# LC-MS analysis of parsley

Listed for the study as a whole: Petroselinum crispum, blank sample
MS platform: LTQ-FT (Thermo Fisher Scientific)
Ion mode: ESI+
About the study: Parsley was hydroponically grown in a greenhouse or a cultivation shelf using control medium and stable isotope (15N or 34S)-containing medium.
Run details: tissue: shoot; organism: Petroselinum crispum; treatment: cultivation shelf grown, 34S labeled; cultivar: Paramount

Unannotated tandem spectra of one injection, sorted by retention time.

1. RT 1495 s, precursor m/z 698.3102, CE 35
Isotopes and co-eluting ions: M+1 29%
strong (>30%): 609.2570 623.6639 681.6929 687.8980

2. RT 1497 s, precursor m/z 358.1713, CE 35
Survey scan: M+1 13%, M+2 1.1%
strong (>30%): 294.8330 340.9439
medium (5-30%): 196.0993 208.8980 258.8051 340.2218
weak (<5%): 114.9766 178.9190 226.0467 276.8120

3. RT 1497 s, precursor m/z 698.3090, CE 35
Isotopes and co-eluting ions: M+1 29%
strong (>30%): 521.3630 528.2739 679.6350

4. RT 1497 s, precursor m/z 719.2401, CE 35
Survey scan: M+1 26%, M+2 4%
strong (>30%): 289.6893 448.2221 487.2820 510.2169 516.1799 548.8318 573.5237 587.0640 604.4565 701.1914

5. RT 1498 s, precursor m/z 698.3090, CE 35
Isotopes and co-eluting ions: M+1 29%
strong (>30%): 314.4170 428.4892 567.3924 635.0680

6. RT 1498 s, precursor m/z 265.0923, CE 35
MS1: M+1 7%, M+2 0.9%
strong (>30%): 228.9513 247.0000
medium (5-30%): 132.9119 149.0238 248.9927
weak (<5%): 116.8792 169.2076 190.9530 210.7772 237.2406

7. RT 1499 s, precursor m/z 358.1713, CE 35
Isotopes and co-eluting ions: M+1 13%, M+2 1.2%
strong (>30%): 258.7592 295.0991 340.8640
medium (5-30%): 114.9193 196.1573 208.9183 340.1716
weak (<5%): 150.1095 151.0650 240.9847

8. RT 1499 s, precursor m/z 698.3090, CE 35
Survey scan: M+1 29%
strong (>30%): 484.3242 565.2584 604.4097 666.0830 688.0629

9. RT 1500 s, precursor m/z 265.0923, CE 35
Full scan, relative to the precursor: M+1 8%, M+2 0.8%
strong (>30%): 228.9175 246.9788
medium (5-30%): 117.0171 145.0327 148.8955
weak (<5%): 132.9384 138.9496 191.0199 210.9722 220.9631

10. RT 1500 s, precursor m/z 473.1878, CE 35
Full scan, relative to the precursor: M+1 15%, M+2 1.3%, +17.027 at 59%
strong (>30%): 454.2832 455.0704 458.3244
medium (5-30%): 161.9227 167.0721 230.2235 459.0229

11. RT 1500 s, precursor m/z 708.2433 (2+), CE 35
strong (>30%): 537.4359 538.2041
medium (5-30%): 367.3715 434.0598 471.1537 499.0530
weak (<5%): 365.0703 392.7977 395.0899 471.8399

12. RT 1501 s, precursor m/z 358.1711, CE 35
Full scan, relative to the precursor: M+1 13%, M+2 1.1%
strong (>30%): 258.8242 295.0247 340.7775
medium (5-30%): 114.8592 162.9681 178.8605 196.1079 208.9812 258.2071
weak (<5%): 240.9304

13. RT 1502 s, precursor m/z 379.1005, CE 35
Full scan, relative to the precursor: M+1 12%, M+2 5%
strong (>30%): 247.1171
medium (5-30%): 216.9982 279.1531 331.2009 332.0604 361.3618 369.2243 370.1087
weak (<5%): 265.2053 290.0915

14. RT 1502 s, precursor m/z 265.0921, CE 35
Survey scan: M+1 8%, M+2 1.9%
strong (>30%): 229.0651 247.0830
medium (5-30%): 132.9027 145.0470 149.0267
weak (<5%): 114.9727 117.0394 210.9221 221.0632 249.0791

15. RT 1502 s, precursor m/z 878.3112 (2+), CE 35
strong (>30%): 731.4733 859.1210

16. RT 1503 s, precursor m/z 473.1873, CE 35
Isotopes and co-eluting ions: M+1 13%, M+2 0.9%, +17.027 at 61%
strong (>30%): 246.9636 335.2991 353.1126 369.2942 410.8303 461.6717
medium (5-30%): 427.4461

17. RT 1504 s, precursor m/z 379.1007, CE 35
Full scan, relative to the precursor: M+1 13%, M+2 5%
strong (>30%): 247.0637 360.2501 369.2348
medium (5-30%): 207.0827 216.0736 297.2306 319.2870 332.3493 333.3578 361.2415

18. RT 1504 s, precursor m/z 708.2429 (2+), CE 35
strong (>30%): 537.1027 537.8508
medium (5-30%): 365.1944 368.1078 499.1172
weak (<5%): 395.0504 434.3433 687.1856 688.8354 734.9871

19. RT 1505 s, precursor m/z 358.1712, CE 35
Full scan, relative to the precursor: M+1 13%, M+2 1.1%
strong (>30%): 294.8594 295.8262 340.3881 341.1134 341.8174
medium (5-30%): 150.9765 197.1334 259.8896 263.8757 296.8046

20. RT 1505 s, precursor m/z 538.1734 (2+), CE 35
strong (>30%): 334.1891 368.0176 395.0465 472.0286 734.9432
medium (5-30%): 302.1986 409.2076 434.0168 527.2348 602.8523

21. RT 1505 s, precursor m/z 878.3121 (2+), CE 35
strong (>30%): 362.4775 480.0726

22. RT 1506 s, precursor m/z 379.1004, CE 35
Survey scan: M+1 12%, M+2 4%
strong (>30%): 247.1219 361.3552 369.3399
medium (5-30%): 180.9924 280.1884 284.8292 332.8766 341.2237 354.2366 360.4008

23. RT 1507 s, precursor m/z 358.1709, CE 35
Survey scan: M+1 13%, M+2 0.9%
strong (>30%): 294.8751 295.9838 340.4213 341.3631 342.0746
medium (5-30%): 197.2283 227.0874 259.7109 292.8733 343.2583

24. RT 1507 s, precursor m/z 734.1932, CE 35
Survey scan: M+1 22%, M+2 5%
strong (>30%): 364.1016 394.0327 526.0098
medium (5-30%): 489.8691 601.6200
weak (<5%): 276.0709 318.1728 330.0868 406.0335 496.2096

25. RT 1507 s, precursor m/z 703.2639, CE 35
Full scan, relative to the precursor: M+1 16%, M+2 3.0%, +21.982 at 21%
strong (>30%): 363.1471 684.9368
medium (5-30%): 336.2114 436.7950 513.0233 537.3393 547.2670 554.9549 571.4810 619.8011

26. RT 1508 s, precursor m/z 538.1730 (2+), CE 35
strong (>30%): 334.1181 367.9319 395.1415 409.1857 735.0280
medium (5-30%): 394.4432 434.0251 472.1188 520.2671 527.1960

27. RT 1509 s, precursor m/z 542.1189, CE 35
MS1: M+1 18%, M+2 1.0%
strong (>30%): 338.0587 413.1154
medium (5-30%): 310.0776 339.1605 414.1876 524.2037
weak (<5%): 233.0714 321.2263 525.2576

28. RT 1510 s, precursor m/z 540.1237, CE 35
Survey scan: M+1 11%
strong (>30%): 336.0507 411.1023
medium (5-30%): 308.1830 522.1752
weak (<5%): 231.0276 233.0356 319.1107

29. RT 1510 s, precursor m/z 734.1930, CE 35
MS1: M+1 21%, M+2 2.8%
strong (>30%): 364.0645 393.9534 525.9866
medium (5-30%): 244.1521 317.8521 410.1828 508.2560 602.1476 680.7995 693.0701

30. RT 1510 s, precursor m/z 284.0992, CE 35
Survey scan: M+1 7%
strong (>30%): 151.9591
